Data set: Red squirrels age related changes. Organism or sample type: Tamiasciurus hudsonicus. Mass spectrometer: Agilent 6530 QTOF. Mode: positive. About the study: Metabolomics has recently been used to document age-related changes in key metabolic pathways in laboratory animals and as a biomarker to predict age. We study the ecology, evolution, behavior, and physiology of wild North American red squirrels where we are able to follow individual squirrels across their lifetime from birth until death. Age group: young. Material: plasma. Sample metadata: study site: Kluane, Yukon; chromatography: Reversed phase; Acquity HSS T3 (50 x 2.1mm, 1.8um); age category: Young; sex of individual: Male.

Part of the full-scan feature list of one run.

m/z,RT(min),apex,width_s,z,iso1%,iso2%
190.087,10.61,1.2e4,5,1,16,-
130.065,10.62,2.8e3,6,-,-,-
184.996,10.63,3.0e3,6,-,-,-
227.126,10.66,3.4e3,5,-,-,-
286.111,10.75,4.1e3,6,-,-,-
304.122,10.75,4.3e3,5,1,22,-
564.359,10.79,3.5e3,4,1,24,-
547.332,10.79,3.0e3,5,1,25,-
569.315,10.80,7.2e3,4,1,31,-
296.151,10.80,2.8e3,4,2,35,-
233.079,10.82,5.8e3,5,1,15,-
285.095,10.83,1.3e4,4,-,-,-
179.105,10.83,3.9e3,5,1,13,-
171.149,10.83,3.7e3,6,-,-,-
392.704,10.84,4.8e3,5,2,49,-
315.145,10.86,6.5e3,5,1,20,-
337.126,10.87,7.3e3,5,1,16,-
297.134,10.87,2.7e3,6,-,-,-
247.095,10.88,4.2e3,5,-,-,-
184.993,10.89,3.4e3,12,-,-,-
125.096,10.95,1.5e4,5,-,-,-
415.164,10.95,8.1e3,4,1,19,5
284.058,10.95,7.7e3,6,-,-,-
421.182,10.95,6.9e3,4,1,23,-
233.076,10.95,5.3e3,4,-,-,-
97.102,10.95,4.8e3,5,1,12,-
203.128,10.95,4.4e3,6,1,16,-
125.541,10.95,3.5e3,6,-,-,-
431.137,10.95,2.6e3,4,-,-,-
134.547,10.96,1.1e4,6,-,-,-
206.139,10.96,1.0e4,6,-,-,-
227.062,10.96,8.2e3,6,1,11,-
603.271,10.96,6.4e3,3,1,29,-
233.078,10.96,5.3e3,4,-,-,-
268.086,10.96,5.1e3,6,1,17,-
283.052,10.96,4.1e3,5,-,-,-
153.091,10.96,4.1e3,6,-,-,-
208.088,10.96,2.8e3,4,2,20,-
245.097,10.97,3.4e3,5,-,-,-
246.022,11.04,3.0e3,5,-,-,-
143.960,11.09,3.8e3,150,-,-,-
184.994,11.10,2.9e3,9,-,-,-
255.122,11.12,2.8e3,5,-,-,-
218.139,11.14,3.9e3,8,-,-,-
201.112,11.15,8.3e3,8,1,15,-
224.105,11.15,3.3e3,5,-,-,-
250.144,11.20,7.1e3,5,-,-,-
305.138,11.24,2.7e3,3,-,-,-
151.051,11.25,5.2e3,6,-,-,-
237.111,11.25,3.4e3,8,-,-,-
209.095,11.25,1.5e4,5,1,15,-
184.992,11.26,3.5e3,13,-,-,-
227.126,11.28,1.5e4,8,1,14,-
504.254,11.28,2.6e3,5,1,37,-
923.013,11.28,2.6e3,671,-,-,-
195.100,11.29,1.1e4,9,1,12,-
155.107,11.29,6.8e3,8,-,-,-
287.126,11.29,2.7e3,5,-,-,-
253.111,11.31,2.6e3,2,-,-,-
163.040,11.32,7.4e3,5,1,15,-
613.342,11.32,3.7e3,4,1,41,-
318.165,11.32,2.9e3,4,2,37,-
207.159,11.50,2.9e3,5,-,-,-
229.141,11.50,8.3e3,5,1,17,-
239.126,11.55,3.8e3,5,-,-,-
197.115,11.58,1.1e4,5,1,14,-
157.122,11.58,9.1e3,5,1,13,-
139.112,11.59,9.2e3,5,-,-,-
209.117,11.59,2.9e3,7,-,-,-
429.174,11.64,3.9e3,4,-,-,-
194.118,11.67,2.4e3,151,-,-,-
267.123,11.72,5.0e3,4,-,-,-
211.097,11.75,3.4e3,7,-,-,-
340.179,11.79,3.2e3,4,2,38,-
126.088,11.79,2.5e3,5,-,-,-
657.367,11.80,2.4e3,4,1,30,-
191.084,11.85,8.8e3,6,1,17,-
212.069,11.85,2.7e3,5,-,-,-
213.066,11.86,5.5e3,6,1,15,-
131.064,11.86,2.8e3,5,-,-,-
190.087,11.87,4.4e3,5,-,-,-
361.141,12.05,2.5e3,5,1,25,-
126.087,12.07,2.6e3,9,-,-,-
362.193,12.24,2.9e3,4,2,42,-
167.071,12.26,2.4e3,7,-,-,-
151.075,12.30,8.6e3,11,1,14,-
209.117,12.30,7.8e3,6,1,17,16
227.129,12.31,4.6e3,5,-,-,-
223.095,12.34,6.4e3,5,-,-,-
183.104,12.34,2.7e3,5,-,-,-
319.116,12.45,6.1e3,5,1,17,-
238.142,12.45,3.1e3,5,-,-,-
198.149,12.45,2.6e3,5,-,-,-
397.187,12.45,2.5e3,6,1,30,-
155.107,12.46,6.0e3,5,-,-,-
195.100,12.46,1.1e4,5,1,11,-
437.179,12.46,6.9e3,6,1,24,9
221.115,12.47,3.3e3,5,-,-,-
139.965,12.51,2.8e3,173,-,-,-
200.164,12.75,2.3e3,7,-,-,-
299.111,12.84,5.5e3,5,1,15,-
175.112,12.86,6.5e3,5,1,20,-
216.107,12.86,3.7e3,4,-,-,-
107.029,12.86,3.5e3,539,-,-,-
168.983,12.86,2.5e3,145,-,-,-
221.117,12.97,2.7e3,8,-,-,-
221.114,12.99,2.5e3,10,-,-,-
149.003,13.00,3.1e3,364,-,-,-
157.122,13.01,3.3e3,7,-,-,-
139.111,13.01,3.2e3,6,-,-,-
197.114,13.01,2.7e3,7,-,-,-
197.117,13.01,2.9e3,7,-,-,-
143.990,13.05,2.4e3,9,-,-,-
166.086,13.08,4.4e3,5,-,-,-
285.112,13.14,2.6e3,4,-,-,-
263.129,13.15,3.3e3,3,-,-,-
355.139,13.17,6.1e3,4,1,15,-
207.136,13.17,4.2e3,6,1,20,-
225.110,13.18,1.3e4,5,1,11,-
193.158,13.18,2.7e3,4,-,-,-
409.183,13.19,6.7e3,5,1,22,9
185.117,13.19,5.8e3,5,-,-,-
314.233,13.20,5.7e3,5,1,30,-
194.118,13.32,2.4e3,22,-,-,-
166.087,13.33,5.6e3,5,-,-,-
237.112,13.34,2.7e3,4,-,-,-
181.122,13.35,2.9e3,6,-,-,-
203.104,13.36,3.0e3,5,1,16,-
186.986,13.36,2.5e3,50,-,-,-
359.173,13.40,2.5e3,4,-,-,-
331.173,13.57,5.0e3,4,-,-,-
253.142,13.58,3.7e3,6,-,-,-
143.992,13.58,2.5e3,4,-,-,-
361.202,13.60,7.9e3,5,1,25,5
383.185,13.60,2.5e3,7,-,-,-
97.969,13.64,5.8e3,235,-,-,-
411.200,13.66,2.4e3,3,-,-,-
183.139,13.69,3.3e3,6,-,-,-
236.072,13.70,8.8e3,7,-,-,-
223.131,13.70,8.4e3,5,1,27,-
214.090,13.70,6.8e3,5,-,-,-
165.090,13.72,3.5e3,6,-,-,-
165.120,13.72,2.8e3,4,-,-,-
173.055,13.72,2.5e3,5,-,-,-
136.043,13.73,6.9e3,6,-,-,-
139.019,13.73,6.0e3,7,-,-,-
253.068,13.73,4.4e3,7,1,21,-
289.051,13.73,4.3e3,6,1,23,42
395.080,13.73,3.1e3,4,-,-,-
151.075,13.74,1.4e4,6,1,15,-
339.092,13.74,1.2e4,4,1,20,-
380.118,13.74,1.1e4,4,1,23,7
97.989,13.74,9.3e3,8,-,-,-
190.563,13.74,7.8e3,5,2,25,-
235.029,13.74,7.4e3,6,-,-,-
287.048,13.74,6.3e3,6,-,-,-
276.055,13.74,5.7e3,6,-,-,-
357.130,13.74,5.6e3,4,1,23,-
396.090,13.74,5.0e3,5,-,-,-
253.066,13.74,4.6e3,6,1,19,-
489.160,13.74,3.2e3,4,1,40,-
245.086,13.74,3.2e3,4,-,-,-
354.057,13.74,3.0e3,5,-,-,-
271.077,13.74,3.0e3,6,1,22,-
395.083,13.74,2.7e3,6,-,-,-
277.041,13.75,1.2e4,6,1,18,-
189.023,13.75,6.5e3,6,1,11,-
209.115,13.75,4.6e3,5,-,-,-
281.137,13.75,4.1e3,6,1,22,-
355.062,13.75,3.4e3,3,1,28,-
195.040,13.75,3.0e3,5,-,-,-
248.051,13.75,2.6e3,4,-,-,-
386.084,13.75,2.5e3,5,1,30,-
209.117,13.76,4.4e3,4,-,-,-
211.130,13.76,2.9e3,4,-,-,-
211.132,13.77,2.9e3,6,-,-,-
180.102,13.77,2.7e3,6,-,-,-
411.202,13.82,2.4e3,5,1,26,-
172.117,13.83,2.6e3,13,-,-,-
116.034,13.84,2.5e3,6,-,-,-
241.142,13.86,2.6e3,37,-,-,-
261.112,13.86,2.7e3,4,-,-,-
184.990,13.87,5.0e3,54,-,-,-
143.990,13.88,2.9e3,2,-,-,-
185.117,13.92,9.4e3,5,1,14,-
203.128,13.92,3.9e3,5,-,-,-
387.210,14.02,2.6e3,6,-,-,-
747.409,14.04,2.6e3,4,1,52,19
223.131,14.06,4.7e3,6,-,-,-
330.138,14.06,4.6e3,5,-,-,-
116.029,14.06,2.6e3,215,-,-,-
451.194,14.17,9.2e3,5,1,30,-
235.169,14.17,5.1e3,5,1,23,-
429.211,14.17,4.0e3,5,1,31,-
217.158,14.17,3.6e3,5,-,-,-
143.032,14.21,2.4e3,113,-,-,-
275.127,14.23,3.2e3,6,1,23,-
383.172,14.31,2.9e3,5,-,-,-
241.142,14.32,7.7e3,7,1,12,6
209.117,14.34,3.9e3,7,-,-,-
